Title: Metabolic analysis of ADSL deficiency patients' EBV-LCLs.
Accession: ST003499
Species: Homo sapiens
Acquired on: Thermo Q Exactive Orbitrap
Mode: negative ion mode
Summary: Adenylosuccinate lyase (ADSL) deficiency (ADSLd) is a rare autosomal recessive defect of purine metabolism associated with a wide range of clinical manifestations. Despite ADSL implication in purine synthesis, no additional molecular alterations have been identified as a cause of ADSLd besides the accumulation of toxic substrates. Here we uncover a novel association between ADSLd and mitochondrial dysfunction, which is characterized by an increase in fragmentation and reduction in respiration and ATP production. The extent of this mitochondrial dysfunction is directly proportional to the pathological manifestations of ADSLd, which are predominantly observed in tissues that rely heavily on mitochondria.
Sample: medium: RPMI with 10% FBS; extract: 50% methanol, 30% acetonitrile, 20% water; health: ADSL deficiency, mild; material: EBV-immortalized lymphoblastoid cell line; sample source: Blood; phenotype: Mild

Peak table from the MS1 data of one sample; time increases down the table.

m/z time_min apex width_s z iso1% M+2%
130.095 4.32 8.3e4 19 - - -
99.926 4.32 5.3e4 14 - - -
320.011 4.34 3.0e5 30 - - -
104.035 4.34 1.8e5 30 - - -
160.061 4.34 1.1e5 25 - - -
208.020 4.36 8.8e4 20 - - -
146.063 4.36 8.1e4 11 - - -
219.207 4.36 7.3e4 10 - - -
124.991 4.38 2.7e5 27 - - -
264.109 4.38 7.1e4 20 - - -
204.088 4.38 6.4e4 18 - - -
267.160 4.38 5.2e4 65 - - -
131.091 4.40 6.0e5 5 - - -
80.012 4.40 4.0e5 5 - - -
231.024 4.40 2.4e5 28 - - -
176.002 4.40 2.1e5 28 - - -
251.148 4.40 5.9e4 16 - - -
163.113 4.40 5.2e4 47 - - -
158.119 4.40 5.1e4 18 - - -
189.040 4.42 2.7e5 32 - - -
165.077 4.42 1.4e5 16 - - -
140.035 4.42 6.3e4 115 - - -
177.040 4.42 5.4e4 39 - - -
111.009 4.42 5.0e4 37 - - -
80.917 4.45 2.6e5 13 - - -
125.900 4.45 2.3e5 24 - - -
114.936 4.45 1.6e5 113 - - -
219.185 4.45 1.2e5 22 - - -
202.109 4.45 7.0e4 13 - - -
160.098 4.45 6.0e4 11 - - -
371.066 4.45 5.8e4 22 - - -
119.035 4.47 1.6e5 78 - - -
273.992 4.47 6.4e4 20 - - -
219.144 4.47 5.5e4 11 - - -
146.041 4.49 8.3e4 8 - - -
315.081 4.49 7.7e4 19 - - -
283.069 4.49 5.9e4 22 - - -
159.103 4.49 5.5e4 25 - - -
159.030 4.49 5.1e4 34 - - -
154.051 4.49 4.8e4 27 - - -
98.025 4.53 6.1e5 8 - - -
115.040 4.53 4.2e5 10 - - -
184.098 4.53 5.3e4 25 - - -
94.993 4.53 5.0e4 34 - - -
135.971 4.55 7.0e4 20 - - -
156.943 4.55 6.3e4 53 - - -
217.072 4.55 5.3e4 30 - - -
219.186 4.57 1.1e5 29 - - -
192.034 4.59 1.3e5 33 - - -
149.045 4.59 7.8e4 34 - - -
139.040 4.59 6.1e4 24 - - -
108.046 4.59 4.9e4 17 - - -
80.917 4.62 2.4e5 10 - - -
178.072 4.62 1.9e5 15 - - -
130.071 4.62 5.4e4 5 - - -
130.102 4.62 5.2e4 9 - - -
277.145 4.64 5.5e4 107 - - -
163.113 4.64 4.8e4 86 - - -
304.053 4.66 3.2e5 19 - - -
170.079 4.66 1.4e5 16 - - -
83.036 4.66 7.8e4 115 - - -
208.098 4.66 5.9e4 43 - - -
276.044 4.66 4.8e4 10 - - -
283.164 4.68 1.5e5 13 - - -
214.070 4.68 1.1e5 28 - - -
131.084 4.68 6.6e4 18 - - -
191.056 4.68 6.6e4 109 - - -
267.074 4.70 2.6e5 15 - - -
167.035 4.70 1.2e5 32 - - -
130.092 4.70 1.0e5 15 - - -
130.072 4.72 6.3e4 9 - - -
84.991 4.72 5.8e4 61 - - -
219.142 4.72 5.5e4 15 - - -
102.020 4.74 3.0e5 30 - - -
125.900 4.74 2.1e5 15 - - -
227.093 4.74 7.6e4 133 - - -
130.095 4.74 7.3e4 18 - - -
225.077 4.74 5.1e4 75 - - -
203.067 4.76 6.5e5 29 - - -
185.022 4.76 1.4e5 28 - - -
219.088 4.76 6.0e4 20 - - -
99.082 4.76 5.2e4 16 - - -
167.071 4.76 5.1e4 100 - - -
97.030 4.76 5.1e4 14 - - -
244.171 4.76 5.0e4 28 - - -
219.167 4.81 1.0e5 18 - - -
155.046 4.81 7.7e4 42 - - -
444.200 4.81 6.0e4 34 - - -
301.120 4.81 5.0e4 9 - - -
151.076 4.81 4.8e4 125 - - -
103.999 4.83 4.4e5 13 - - -
204.071 4.83 5.8e4 28 - - -
229.108 4.83 5.1e4 25 - - -
73.030 4.85 5.0e5 20 - - -
322.009 4.85 1.4e5 19 - - -
125.900 4.87 2.2e5 16 - - -
108.022 4.89 7.8e4 129 - - -
162.960 4.91 5.7e5 118 - - -
232.026 4.91 6.3e4 18 - - -
109.030 4.91 6.1e4 129 - - -
233.022 4.91 4.9e4 11 - - -
115.040 4.93 4.4e5 40 - - -
80.917 4.93 2.8e5 14 - - -
188.036 4.93 1.1e5 20 - - -
150.039 4.93 7.6e4 19 - - -
244.906 4.93 6.8e4 82 - - -
121.051 4.95 2.9e5 15 - - -
312.012 4.95 1.1e5 116 - - -
201.124 4.95 5.2e4 18 - - -
250.037 4.97 1.2e5 124 - - -
185.046 4.99 7.2e4 113 - - -
183.139 4.99 4.9e4 77 - - -
157.025 5.02 2.5e5 29 - - -
80.917 5.04 2.9e5 10 - - -
137.036 5.04 2.0e5 34 - - -
113.036 5.04 1.4e5 37 - - -
219.144 5.04 7.4e4 11 - - -
298.047 5.04 6.7e4 23 - - -
103.999 5.06 5.0e5 9 - - -
125.900 5.06 2.3e5 13 - - -
190.016 5.06 8.9e4 156 - - -
235.954 5.08 1.9e5 104 - - -
88.004 5.12 6.2e4 113 - - -
219.208 5.16 6.2e4 29 - - -
128.072 5.18 1.1e5 33 - - -
98.025 5.21 4.0e5 20 - - -
125.900 5.21 1.7e5 11 - - -
310.878 5.21 4.9e4 95 - - -
228.932 5.23 5.7e5 116 - - -
180.034 5.23 1.8e5 24 - - -
102.056 5.25 6.2e5 20 - - -
203.083 5.25 4.9e5 20 1 15 -
400.868 5.25 1.1e5 77 - - -
117.929 5.25 9.4e4 84 - - -
234.922 5.25 5.3e4 75 - - -
152.023 5.25 4.8e4 23 - - -
76.970 5.27 3.0e5 15 - - -
225.065 5.29 5.7e4 19 - - -
259.130 5.31 5.6e4 48 - - -
219.206 5.31 4.9e4 8 - - -
290.030 5.33 7.8e4 116 - - -
214.022 5.33 7.7e4 22 - - -
173.957 5.35 3.0e5 92 - - -
188.939 5.35 2.3e5 121 - - -
103.999 5.37 5.1e5 16 - - -
154.947 5.37 4.3e5 108 - - -
142.051 5.37 9.3e4 8 - - -
313.931 5.37 9.3e4 76 - - -
134.973 5.37 7.3e4 100 - - -
202.072 5.37 5.4e4 33 - - -
156.943 5.40 6.2e4 59 - - -
73.030 5.42 4.7e5 33 - - -
140.978 5.42 1.2e5 123 - - -
220.083 5.42 5.4e4 43 - - -
115.040 5.44 4.2e5 46 - - -
125.900 5.44 2.0e5 28 - - -
174.955 5.46 2.1e5 92 - - -
232.925 5.48 4.0e5 91 - - -
98.025 5.48 3.8e5 10 - - -
195.906 5.48 1.4e5 118 - - -
377.983 5.48 8.1e4 106 - - -
155.947 5.48 4.8e4 46 - - -
272.922 5.50 7.4e4 94 - - -
242.078 5.50 6.2e4 15 - - -
294.904 5.52 2.0e5 113 - - -
219.164 5.52 1.2e5 107 - - -
312.915 5.52 9.8e4 89 - - -
272.884 5.54 1.3e5 91 - - -
219.186 5.54 1.1e5 11 - - -
268.925 5.54 1.0e5 73 - - -
219.167 5.54 9.1e4 13 - - -
233.924 5.54 8.0e4 52 - - -
159.103 5.54 6.3e4 39 - - -
126.020 5.54 5.0e4 14 - - -
78.919 5.56 3.5e5 101 - - -
334.897 5.56 2.0e5 96 - - -
219.209 5.56 8.3e4 33 - - -
310.902 5.56 7.4e4 48 - - -
219.144 5.59 5.3e4 20 - - -
98.025 5.61 3.8e5 5 - - -
174.962 5.61 4.9e4 73 - - -
80.917 5.63 4.8e5 20 - - -
124.122 5.63 2.0e5 5 - - -
219.187 5.63 1.2e5 9 - - -
283.078 5.65 1.2e5 67 - - -
243.062 5.67 4.6e5 18 - - -
226.761 5.67 6.9e4 29 - - -
118.051 5.67 6.7e4 110 - - -
98.025 5.69 4.0e5 83 - - -
146.082 5.69 1.9e5 22 - - -
194.940 5.69 6.7e4 33 - - -
132.030 5.71 5.4e4 28 - - -
172.062 5.71 4.9e4 61 - - -
140.919 5.73 3.2e5 13 1 12 -
254.882 5.73 3.2e5 28 - - -
222.765 5.73 3.0e5 40 - - -
105.019 5.73 1.9e5 30 - - -
160.849 5.73 7.0e4 29 - - -
171.078 5.73 6.7e4 17 - - -
94.990 5.73 5.2e4 25 - - -
244.066 5.73 4.9e4 14 - - -
142.917 5.75 3.6e5 28 - - -
206.950 5.75 1.5e5 114 - - -
300.009 5.75 1.1e5 29 - - -
215.838 5.75 5.1e4 70 - - -
94.993 5.75 4.8e4 13 - - -
169.850 5.77 6.5e5 28 - - -
252.884 5.77 3.4e5 28 - - -
266.741 5.77 7.7e4 96 - - -
204.913 5.77 6.8e4 97 - - -
249.782 5.77 6.6e4 23 - - -
78.919 5.80 6.3e5 18 - - -
73.030 5.80 5.1e5 32 - - -
80.012 5.80 4.1e5 105 - - -
302.007 5.80 1.1e5 24 - - -
332.860 5.80 9.4e4 19 - - -
330.862 5.80 7.9e4 24 - - -
269.140 5.80 6.3e4 95 - - -
109.041 5.82 5.5e4 86 - - -
283.155 5.82 5.4e4 123 - - -
140.919 5.84 3.6e5 15 - - -
219.186 5.84 1.2e5 16 - - -
200.024 5.84 5.3e4 20 - - -
167.852 5.86 4.9e5 29 - - -
258.782 5.86 6.7e4 23 - - -
219.190 5.86 5.3e4 47 - - -
171.848 5.88 2.0e5 29 - - -
125.900 5.88 1.8e5 25 - - -
315.058 5.88 6.2e4 89 - - -
181.087 5.90 5.5e4 42 - - -
290.037 5.90 5.4e4 21 - - -
149.045 5.92 2.7e5 27 - - -
191.104 5.92 5.7e4 13 - - -
158.851 5.92 5.5e4 40 - - -
224.093 5.92 4.8e4 19 - - -
163.076 5.94 4.8e4 33 - - -
187.098 5.96 1.8e5 51 - - -
124.117 5.96 1.1e5 9 - - -
381.204 5.96 8.5e4 52 - - -
268.740 5.96 7.5e4 80 - - -
115.921 5.96 5.5e4 19 - - -
219.186 5.99 1.1e5 13 - - -
262.145 5.99 8.0e4 128 - - -
143.916 5.99 7.2e4 16 - - -
263.183 5.99 6.5e4 18 - - -
307.167 6.01 9.3e4 40 - - -
124.130 6.01 6.7e4 18 - - -
166.040 6.01 5.6e4 64 - - -
186.077 6.01 5.2e4 44 - - -
299.150 6.01 4.9e4 33 - - -
123.116 6.03 5.1e5 23 - - -
260.129 6.03 9.1e4 63 - - -
336.051 6.03 8.1e4 16 - - -
220.110 6.03 6.4e4 23 - - -
94.993 6.03 5.6e4 35 - - -
156.955 6.03 5.0e4 67 - - -
146.966 6.05 3.0e5 64 - - -
271.234 6.05 2.0e5 16 - - -
164.114 6.05 1.8e5 19 - - -
376.044 6.05 7.1e4 16 - - -
135.022 6.05 5.9e4 39 - - -
216.830 6.07 6.7e4 27 - - -
244.119 6.07 5.6e4 23 - - -
125.900 6.09 4.4e5 9 - - -
298.087 6.09 3.3e5 21 - - -
76.970 6.09 3.1e5 8 - - -
125.119 6.09 1.1e5 19 - - -
269.103 6.09 6.6e4 35 - - -
99.020 6.09 5.9e4 15 - - -
283.119 6.09 5.1e4 21 - - -
111.009 6.09 4.9e4 24 - - -
132.868 6.11 5.2e5 6 - - -
127.897 6.11 2.1e5 21 - - -
223.798 6.11 1.3e5 13 - - -
208.104 6.11 1.1e5 19 - - -
124.108 6.11 1.1e5 15 - - -
124.113 6.11 6.4e4 14 - - -
270.079 6.11 6.2e4 11 - - -
124.131 6.11 5.3e4 14 - - -
222.791 6.11 5.1e4 8 - - -
160.949 6.11 4.8e4 40 - - -
125.900 6.13 3.9e5 10 - - -
96.977 6.13 3.1e5 32 - - -
225.796 6.13 9.0e4 13 - - -
298.047 6.13 5.9e4 11 - - -
212.024 6.15 8.6e4 25 - - -
221.801 6.15 8.2e4 14 - - -
108.046 6.15 5.1e4 35 - - -
98.967 6.18 5.2e5 6 - - -
128.035 6.18 4.1e5 31 - - -
220.008 6.18 2.6e5 28 - - -
115.052 6.18 4.8e4 14 - - -
286.891 6.22 7.0e4 9 - - -
219.161 6.22 6.4e4 19 - - -
102.056 6.24 6.2e5 9 1 7 -
125.900 6.24 3.4e5 11 - - -
151.061 6.24 2.6e5 20 - - -
182.080 6.24 5.9e4 9 - - -
325.985 6.24 5.8e4 5 - - -
214.783 6.24 5.7e4 11 - - -
80.012 6.26 3.1e5 16 - - -
125.061 6.26 5.1e4 84 - - -
219.167 6.28 1.0e5 23 - - -
246.898 6.28 9.5e4 11 - - -
238.885 6.28 4.8e4 9 - - -
114.936 6.30 8.7e4 14 - - -
288.022 6.30 5.1e4 10 - - -
240.882 6.30 4.9e4 6 - - -
115.040 6.32 4.2e5 21 1 8 -
180.926 6.32 1.8e5 14 - - -
172.015 6.32 1.3e5 11 - - -
176.843 6.32 6.4e4 30 - - -
182.923 6.32 5.7e4 10 - - -
198.892 6.34 1.0e5 11 - - -
224.013 6.34 9.9e4 15 - - -
158.944 6.34 6.5e4 21 - - -
174.012 6.34 6.2e4 8 - - -
135.025 6.36 1.1e5 21 - - -
200.889 6.36 6.9e4 9 - - -
140.934 6.36 6.0e4 13 - - -
192.988 6.38 1.0e5 21 - - -
132.921 6.38 6.9e4 17 - - -
386.973 6.38 5.8e4 13 - - -
135.895 6.40 4.4e5 13 - - -
197.808 6.40 2.6e5 6 - - -
195.811 6.40 2.0e5 5 - - -
247.923 6.40 1.4e5 17 - - -
199.805 6.40 1.3e5 6 - - -
174.839 6.43 8.9e4 25 - - -
172.842 6.43 8.4e4 22 - - -
347.888 6.43 5.0e4 10 - - -
94.925 6.45 6.6e5 7 - - -
308.995 6.45 2.4e5 24 - - -
125.900 6.45 1.5e5 7 - - -
251.918 6.45 1.1e5 14 - - -
153.869 6.45 1.0e5 15 - - -
155.866 6.45 8.8e4 11 - - -
115.053 6.47 6.9e4 10 - - -
207.087 6.47 6.3e4 16 - - -
114.070 6.47 5.5e4 7 - - -
141.924 6.47 4.9e4 44 - - -
132.900 6.49 2.4e5 41 - - -
249.920 6.49 1.6e5 16 - - -
114.062 6.49 9.6e4 11 - - -
270.075 6.49 7.6e4 19 - - -
135.037 6.49 7.0e4 34 - - -
267.076 6.49 5.4e4 39 - - -
259.097 6.49 4.9e4 24 - - -
219.190 6.49 4.8e4 14 - - -
135.895 6.51 5.6e5 30 - - -
96.977 6.51 2.4e5 16 - - -
219.141 6.51 6.3e4 22 - - -
241.072 6.51 5.4e4 17 - - -
295.084 6.51 4.9e4 14 - - -
72.993 6.51 4.8e4 8 - - -
103.999 6.53 6.1e5 12 - - -
256.060 6.53 3.8e5 35 - - -
75.009 6.53 2.3e5 131 - - -
137.892 6.53 1.8e5 41 - - -
192.088 6.53 1.5e5 30 - - -
191.020 6.53 9.0e4 19 - - -
242.062 6.53 8.5e4 44 - - -
333.112 6.53 5.6e4 15 - - -
329.125 6.53 5.5e4 14 - - -
299.114 6.53 4.8e4 16 - - -
417.180 6.55 3.4e5 35 - - -
96.966 6.55 1.3e5 11 - - -
324.763 6.55 9.8e4 25 - - -
238.049 6.55 9.7e4 33 - - -
115.053 6.55 6.9e4 11 - - -
347.138 6.55 6.5e4 29 - - -
328.169 6.55 6.5e4 29 - - -
279.053 6.55 5.8e4 12 - - -
258.075 6.55 5.5e4 7 - - -
268.801 6.57 5.0e5 28 - - -
270.798 6.57 3.5e5 26 - - -
266.804 6.57 2.7e5 28 - - -
135.035 6.57 2.0e5 25 - - -
419.177 6.57 1.1e5 29 - - -
386.183 6.57 9.8e4 15 - - -
334.992 6.57 7.4e4 14 - - -
203.056 6.57 6.1e4 23 - - -
479.889 6.57 5.8e4 24 - - -
297.086 6.57 4.9e4 13 - - -
177.040 6.57 4.8e4 16 - - -
172.062 6.57 4.8e4 19 - - -
258.056 6.59 1.3e5 35 - - -
114.052 6.59 9.8e4 9 - - -
330.754 6.59 8.3e4 23 - - -
504.631 6.59 6.6e4 16 - - -
325.118 6.59 6.3e4 9 - - -
422.159 6.59 5.6e4 18 - - -
189.040 6.59 5.1e4 31 - - -
135.025 6.61 1.8e5 22 - - -
261.055 6.61 1.0e5 18 - - -
119.947 6.61 7.5e4 23 - - -
259.059 6.61 6.9e4 31 - - -
220.083 6.61 6.9e4 14 - - -
98.964 6.61 6.5e4 15 - - -
254.080 6.61 6.2e4 16 - - -
